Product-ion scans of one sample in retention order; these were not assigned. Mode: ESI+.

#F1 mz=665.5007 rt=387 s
663.4395 7
662.4763 7
622.0268 55
527.1594 24
505.3375 10
447.2833 7
407.2922 11
365.0925 14
349.2519 8
331.2028 7
325.1021 10
291.2073 21
234.1643 10
233.1590 44
176.1176 8
175.1125 100
163.0394 31
157.0983 15
145.0258 21
137.0840 17
118.0685 12
117.0654 94
115.0480 21
108.0599 16
99.0530 21
87.0153 10
86.0688 8
84.9991 7

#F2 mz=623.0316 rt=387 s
623.0311 99
559.0162 5
558.0142 26
541.0012 8
540.0037 100
477.9837 34
475.9861 14
457.9804 4
455.9802 17
415.9672 12
413.9693 12
393.9647 17
351.9456 7
332.9281 4
331.9432 12
289.9278 6
269.9232 5
167.9823 4

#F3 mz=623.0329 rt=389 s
623.0330 95
558.0161 33
541.0073 15
540.0040 100
477.9832 39
475.9907 20
457.9821 5
455.9828 18
415.9668 12
413.9682 7
395.9538 6
393.9629 19
353.9447 5
351.9503 7
331.9464 10
290.9146 6
289.9294 6
117.0647 4

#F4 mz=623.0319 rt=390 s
623.0312 100
558.0140 35
541.0063 12
540.0042 82
477.9851 31
475.9894 9
455.9805 14
441.3258 5
415.9690 8
413.9695 12
411.9753 5
393.9600 18
371.9616 5
365.0983 4
353.9494 5
351.9496 7
331.9398 10
329.9450 5
291.9298 4
274.9193 5
269.9228 6
125.9655 6
101.0322 6

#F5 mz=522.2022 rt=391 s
347.0844 8
199.9786 5
181.0483 5
175.0128 5
163.0386 34
146.0324 8
145.0270 100
128.0164 10
127.0134 38
109.0020 14
97.0000 14
86.0007 5
84.9988 31
72.9974 5

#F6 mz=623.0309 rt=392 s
623.0317 100
558.0126 34
541.0073 13
540.0036 92
478.9834 4
477.9849 44
475.9882 22
457.9777 4
455.9836 20
416.9544 5
415.9640 15
413.9692 11
395.9622 4
393.9646 18
373.9527 5
352.9428 4
351.9565 4
333.9436 5
331.9445 10
329.9478 5
291.9254 7
290.9158 5
289.9311 7
287.9330 4
269.9188 5
247.9170 4
125.9672 6

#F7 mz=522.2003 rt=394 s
365.0924 17
347.2249 5
325.1038 6
279.1280 5
240.2573 6
203.0348 10
163.0390 54
145.0256 100
127.0139 31
123.0191 7
109.0021 12
96.9979 5
89.0298 8
84.9989 26
81.0040 8

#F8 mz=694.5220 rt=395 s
691.2175 19
679.4759 6
527.1523 31
505.3310 6
447.2901 6
425.2968 6
389.2405 9
365.1070 6
349.2503 19
331.1976 6
313.1862 7
311.2833 14
291.2048 22
233.1586 42
213.1550 6
204.1374 10
186.1062 11
176.1137 9
175.1122 100
157.0977 13
157.0808 16
137.0826 19
118.0693 16
117.0654 93
115.0517 14
108.0583 17
99.0525 14
87.0133 6

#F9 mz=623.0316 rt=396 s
623.0328 100
558.0146 26
541.0033 9
540.0045 74
478.9845 6
477.9886 32
475.9880 15
457.9747 7
455.9825 12
429.0839 5
415.9644 9
413.9691 11
393.9656 14
373.9557 6
371.0965 4
359.0215 5
355.0625 50
353.9498 4
351.9544 4
331.9432 8
299.0520 20
289.9324 4
284.9998 15
281.0402 5
269.9251 4
266.9868 6
225.0261 14
223.0473 23

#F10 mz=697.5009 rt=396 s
622.0288 8
621.4167 11
599.4989 8
527.1541 29
505.3459 8
447.2881 11
389.2400 10
365.0971 11
349.2458 12
331.1956 7
313.1813 9
311.2863 27
309.2180 9
291.2046 22
233.1576 52
215.1300 7
204.1353 10
186.1061 22
177.0943 7
175.1122 94
166.1071 8
157.0815 17
137.0823 12
118.0673 11
117.0654 100
115.0493 30
108.0592 31
99.0517 13

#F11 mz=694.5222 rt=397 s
679.4551 11
599.4966 9
527.1608 48
505.3433 12
447.2841 17
407.2958 14
389.2468 12
365.0998 16
349.2509 14
309.2123 10
291.2013 23
289.1870 11
234.1638 10
233.1581 52
215.1499 14
204.1395 14
192.0038 10
186.1030 9
176.1169 10
175.1131 98
173.0965 17
157.1036 15
157.0796 15
137.0818 23
117.0639 100
115.0492 73
108.0581 30
99.0526 21

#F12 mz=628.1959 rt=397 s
430.0782 8
429.0839 13
373.0759 8
372.0890 6
371.0969 7
365.0957 9
360.0251 5
359.0228 13
357.0570 20
356.0608 27
355.0623 100
342.0070 6
341.0063 13
303.0103 7
301.0535 9
300.0493 6
299.0509 34
297.0685 6
284.9958 34
283.0332 8
281.0372 17
266.9854 11
226.0300 10
225.0263 18
223.0461 37
175.1136 5
149.0233 8
73.0152 7

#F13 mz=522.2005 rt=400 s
519.2616 5
365.1006 19
349.1512 5
311.2935 6
223.0768 4
203.0372 10
180.0760 5
176.0509 5
163.0389 37
146.0318 15
145.0265 100
140.0449 9
127.0153 27
123.0580 4
109.0026 5
84.9990 33

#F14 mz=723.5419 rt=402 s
721.4806 9
621.4183 5
527.1546 16
447.2924 8
407.2958 11
365.1028 11
349.2541 8
331.1958 7
313.1872 15
291.2030 23
273.1896 5
233.1597 44
231.1430 5
215.1276 11
204.1386 8
203.0335 7
186.1032 9
175.1129 100
166.1069 7
157.0992 12
137.0813 8
133.0623 12
118.0674 6
117.0648 82
115.0493 22
101.0316 6
99.0525 19
80.9999 6

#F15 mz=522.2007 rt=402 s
520.2592 8
365.0936 12
347.0831 12
325.1045 7
317.1187 6
294.0631 7
291.0996 6
203.0360 11
176.0110 7
163.0388 60
162.8846 8
162.0573 6
146.0322 15
145.0268 100
127.0127 40
109.0019 9
86.0698 5
84.9998 13

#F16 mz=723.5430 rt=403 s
679.4625 9
527.1490 18
505.3305 9
465.3361 8
425.3042 13
407.2979 15
389.2385 10
365.1006 17
349.2493 12
331.2040 8
313.1861 15
291.2061 20
234.1626 11
233.1593 83
215.1429 8
204.1353 8
186.1040 14
176.1152 15
175.1121 100
157.0995 24
157.0809 26
140.0462 8
137.0821 14
133.0625 8
117.0648 100
115.0493 57
108.0596 15
99.0522 14

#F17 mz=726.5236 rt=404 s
685.4408 10
679.4626 9
621.4116 10
563.3708 12
527.1529 18
506.3453 9
505.3342 13
447.2890 12
407.2931 9
389.2467 11
313.1874 9
291.2019 29
289.1903 11
234.1585 13
233.1595 65
215.1304 14
186.1027 21
175.1126 100
166.1065 10
157.0993 30
157.0791 20
137.0822 15
117.0643 81
115.0481 21
108.0584 16
99.0524 13
87.0138 17
81.0014 13

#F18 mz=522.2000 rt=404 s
509.1400 7
365.0955 21
347.0923 7
342.1248 5
325.1057 12
203.0358 10
194.1084 5
184.9610 7
177.0061 8
176.0103 9
164.0435 6
163.0392 38
148.9108 6
146.0306 8
145.0262 100
127.0143 54
108.9998 9
97.0006 25
91.0092 10
86.0685 6
84.9990 31
64.9442 5

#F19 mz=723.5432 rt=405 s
621.4196 9
563.3738 7
505.3373 15
465.3408 6
447.2917 15
425.3098 5
389.2451 7
365.0979 15
349.2492 6
291.2073 15
273.1732 7
233.1587 40
231.1434 10
204.1392 7
186.1029 20
185.0977 14
176.1144 12
175.1117 100
166.1059 7
157.1018 22
157.0797 11
137.0823 9
117.0649 76
115.0492 57
108.0564 7
101.0722 6
99.0522 17
87.0143 14

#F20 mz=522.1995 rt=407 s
474.3215 9
419.2536 4
418.2557 6
417.2530 5
365.0988 18
363.1995 6
362.1854 13
361.1819 14
347.0880 7
325.0967 12
306.1249 5
184.9627 6
177.9896 6
176.9990 6
163.0381 36
146.0298 6
145.0266 100
127.0133 13
109.0732 5
97.0000 10
84.9995 31

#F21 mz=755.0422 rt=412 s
621.4105 11
563.3759 11
527.1549 31
505.3315 16
465.3345 10
447.2924 16
429.2773 9
407.2960 12
389.2430 10
365.0948 18
349.2436 13
291.2049 24
244.1501 10
234.1630 15
233.1597 48
215.1301 13
206.1225 10
204.1358 20
186.1036 24
175.1124 100
159.1180 11
157.1001 17
157.0785 12
145.0268 10
117.0650 90
115.0488 55
99.0515 20
97.0351 11

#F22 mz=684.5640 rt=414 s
682.3370 7
681.6233 7
667.5364 11
622.0496 10
528.1370 9
527.1569 38
365.0952 27
359.0202 9
347.0839 8
325.1018 43
203.0348 22
177.0917 17
164.0396 14
163.0391 100
155.0902 8
149.1101 10
145.0266 93
133.0628 34
127.0123 11
115.0490 7
115.0149 7
109.0750 10
97.0008 12
91.0101 7
89.0301 13
87.0141 7
85.0729 8
84.9999 23

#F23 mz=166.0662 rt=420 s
166.0671 10
164.0699 13
149.0475 13
148.0741 5
148.0407 5
147.0399 5
125.0557 9
124.0623 31
124.0372 7
122.0575 6
122.0352 9
121.0414 9
120.0548 60
108.0362 8
105.0173 12
104.0305 8
103.0271 100
95.0223 16
93.0028 6
79.0241 8
77.0077 7

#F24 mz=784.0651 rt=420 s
782.1912 13
781.6993 36
679.4714 17
563.3826 17
527.1514 29
505.3319 19
503.3136 13
447.2863 26
389.2477 31
365.0970 43
325.1022 19
291.2036 40
233.1596 51
215.1247 27
206.1243 13
203.0353 16
186.1069 25
177.0953 18
175.1119 100
157.1040 17
157.0807 31
137.0816 22
118.0661 17
117.0664 96
115.0475 52
99.0516 14
87.0135 21
81.0020 19

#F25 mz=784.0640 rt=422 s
781.2015 13
737.5054 21
679.4589 12
621.4162 15
563.3804 21
527.1634 30
505.3310 20
447.2866 19
445.2698 17
389.2404 17
365.0985 55
325.1030 31
291.2119 15
233.1578 36
231.1421 15
215.1304 12
203.0356 17
186.1043 39
185.0968 19
175.1142 100
173.0966 14
166.0665 12
163.0383 14
157.0992 31
157.0806 28
117.0668 85
115.0491 56
108.0575 17

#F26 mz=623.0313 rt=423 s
623.0342 100
602.0231 4
559.0252 4
558.0151 35
541.0048 7
540.0020 84
496.0055 4
477.9846 41
476.9921 4
475.9919 17
457.9809 7
455.9812 19
441.2898 7
415.9693 18
413.9742 10
393.9655 26
373.9527 6
365.1023 5
351.9526 9
331.9396 7
309.9377 4
290.9164 4
289.9285 8
274.9216 4
269.9281 6
118.0609 6

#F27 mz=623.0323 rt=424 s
623.0334 100
621.4135 5
558.0161 27
541.0089 11
540.0051 95
477.9844 37
475.9867 17
457.9768 5
455.9827 19
416.9576 4
415.9619 11
413.9726 17
395.9586 7
393.9653 22
373.9543 5
365.0961 16
353.9478 7
351.9505 8
349.9548 4
331.9455 7
311.9380 5
309.9384 4
289.9352 5

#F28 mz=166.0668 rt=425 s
164.0708 34
162.0530 7
149.0479 11
147.0429 9
138.0762 6
133.0267 8
125.0578 5
124.0613 34
124.0153 5
123.0661 15
121.0566 12
120.0558 100
119.0477 8
107.0440 6
104.0319 6
103.0277 53
96.0299 5
95.0354 7
93.0416 9
91.0261 10
79.0244 6
77.0082 15

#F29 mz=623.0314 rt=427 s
623.0305 100
558.0178 24
541.0059 9
540.0037 89
477.9871 36
475.9891 15
455.9847 11
415.9698 11
413.9683 11
395.9610 8
393.9627 14
365.0964 4
353.9512 5
331.9477 8
289.9264 6
125.9687 4

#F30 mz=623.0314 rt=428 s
623.0316 100
558.0179 26
541.0101 8
540.0020 97
477.9855 35
475.9858 16
457.9870 5
455.9802 17
415.9657 10
413.9756 6
393.9647 18
391.9676 4
373.9537 6
365.0995 12
351.9518 8
331.9435 7
290.9121 5
289.9269 4
269.9263 5
267.9279 5
145.0542 6
118.0611 5

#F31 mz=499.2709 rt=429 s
499.2704 100
497.3836 10
497.2779 5
367.1599 5
365.0959 9
203.0327 11
184.9635 11
118.0595 5
72.0507 5

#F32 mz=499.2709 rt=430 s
499.2727 100
497.3785 11
365.0952 22
319.2097 5
203.0363 20
181.0637 6
179.0493 5
163.0520 5
162.0272 7
123.0915 7

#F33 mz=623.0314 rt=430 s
623.0331 100
558.0120 26
541.0034 8
540.0024 83
478.9763 5
477.9856 29
475.9912 11
457.9777 4
455.9833 14
415.9631 13
413.9722 13
393.9627 16
373.9606 4
365.0956 12
351.9523 5
331.9441 9
287.9378 5
269.9207 5
140.0431 5
118.0611 5

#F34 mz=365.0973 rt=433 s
365.0964 100
363.1905 5
347.0880 7
225.0190 5
203.0283 6
184.9603 5

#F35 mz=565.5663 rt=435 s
565.5682 7
563.3613 4
563.2302 2
405.1734 2
366.0959 3
365.0964 7
329.0715 2
328.3315 5
327.3268 32
312.3078 6
311.3028 22
310.2998 100
309.3154 22
300.2965 9
299.2935 23
296.2427 2
284.2677 2
283.2716 19
282.2663 86
281.2822 20
281.1245 2
203.0396 3
184.8690 3
162.0284 3
145.0266 5
84.9977 5

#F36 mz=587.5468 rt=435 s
587.5473 100
585.7198 2
529.1602 2
528.1617 6
527.1555 16
437.1875 2
365.0933 13
347.0851 2
311.1813 2
203.0350 3
176.0472 2
169.0300 2
140.0486 2
133.0588 2
133.0054 1
118.0610 2

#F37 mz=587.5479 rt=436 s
587.5478 100
585.4810 4
585.3343 1
558.0146 2
528.1645 4
527.1556 19
450.9805 1
367.0963 1
365.0961 10
347.0925 2
291.2191 1
246.0551 1
203.0376 2
184.9606 2
173.9918 1
162.8787 1
133.0626 1

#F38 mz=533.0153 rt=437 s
531.3797 7
367.1028 7
366.1006 25
365.1580 3
365.0954 100
347.0988 2
299.2903 3
282.2644 14
281.2803 3
253.0266 2
203.0353 9
192.0044 5
191.0593 2
119.0576 2

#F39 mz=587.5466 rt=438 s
587.5472 100
585.4460 1
558.0091 1
528.1586 2
527.1537 10
365.0934 5
347.0957 1
311.1423 1
263.1000 1
184.9593 1
133.0597 1
102.9849 1
89.0239 1

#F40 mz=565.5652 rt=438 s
565.5693 7
563.3679 2
365.0966 9
329.3311 2
328.3304 8
327.3257 24
312.3181 2
311.3024 21
310.3001 93
309.3162 17
300.2953 5
299.2957 19
284.2750 2
283.2702 18
282.2664 100
281.2820 19
184.9613 2
163.0383 4
145.0276 5
127.0152 3

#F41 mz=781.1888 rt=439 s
781.1918 100
779.5427 5
527.1619 16
437.1913 6
429.0752 4
373.0896 6
372.0938 5
371.0905 8
365.0947 15
361.0206 8
360.0314 6
360.0105 4
359.0240 9
357.0649 22
356.0657 18
355.0609 24
341.0125 5
314.0681 4
301.0512 4
300.0632 5
299.0512 14
286.9966 4
225.0436 9
223.0461 16
213.0030 4
211.0328 4
163.0396 7
147.0427 7

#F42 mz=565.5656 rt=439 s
565.5659 5
563.3804 2
365.0941 5
328.3300 8
327.3268 21
312.3042 5
311.3024 25
310.3004 99
309.3152 20
300.2989 6
299.2933 22
284.2748 2
283.2700 27
282.2669 100
281.2821 15

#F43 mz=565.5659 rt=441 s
565.5632 11
365.0949 5
328.3315 6
327.3271 22
312.3073 3
311.3030 33
310.2998 100
309.3142 18
300.2939 3
299.2958 25
283.2715 19
282.2667 98
281.2809 20

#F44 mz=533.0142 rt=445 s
531.4866 2
531.3837 13
530.3972 3
367.1013 7
366.0977 14
365.0970 100
364.1205 2
282.2657 7
281.2782 2
203.0350 9
192.0039 7
185.0285 2
177.0043 3
122.9844 3
118.0618 3
104.9730 23
72.9970 3

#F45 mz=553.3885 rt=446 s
553.3875 56
551.6332 14
551.3533 37
550.6262 46
365.0969 20
315.1636 4
314.1722 16
313.1696 100
298.3378 3
263.1898 4
237.1046 3
203.0340 13
199.0802 3
176.0507 3
149.9886 3
112.0210 5
72.0496 4

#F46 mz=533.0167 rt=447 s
531.3817 8
367.1114 4
366.1022 14
365.0975 100
282.2657 6
203.0336 2
192.0052 5
179.0083 2
176.0469 2
105.9776 2
104.9742 11
85.0731 4

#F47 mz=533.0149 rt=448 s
531.4747 3
531.3868 9
367.0979 6
366.0991 16
365.0956 100
347.0905 2
282.2669 16
205.0504 2
203.0367 10
192.0047 4
123.0183 3
104.9726 4

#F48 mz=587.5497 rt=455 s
587.5461 100
529.1671 3
528.1567 8
527.2279 3
527.1559 39
375.9965 3
366.0999 3
365.0967 20
347.0868 3
291.2191 3
203.0354 6
193.0646 2
133.0648 3
121.0380 3

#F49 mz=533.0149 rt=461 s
531.4744 2
531.3826 11
530.3811 2
367.1034 3
366.1008 17
365.0976 100
299.2914 2
282.2673 6
203.0365 5
192.0057 10
140.0429 2
119.0584 3

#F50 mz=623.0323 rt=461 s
623.0314 100
621.3962 6
619.4448 4
559.0183 4
558.0135 30
542.0078 5
541.0048 15
540.0034 79
527.1509 4
477.9862 25
475.9899 17
455.9839 11
415.9667 14
414.9631 4
413.9695 9
393.9614 8
365.0953 21
353.9462 5
351.9524 6
331.9403 7
291.9247 6
289.9995 4
245.9216 6
118.0604 6

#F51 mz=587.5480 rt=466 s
587.5452 100
585.4904 3
585.2999 3
583.5510 3
529.1667 3
528.1613 15
527.1532 56
527.0896 3
405.0920 3
365.0999 24
347.0919 3
284.2810 3
267.0311 5
242.8346 3
177.0919 3
165.0713 3
164.9072 5
162.0271 3
80.9164 4

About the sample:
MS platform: impact HD
Extract: 50% methanol in water
Medium: ISP2 agar
Method: C18 reversed phase, positive ESI, Q-TOF (impact HD)
Run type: medium control
Data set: Amycolatopsis sp AA4 - small dataset
MassIVE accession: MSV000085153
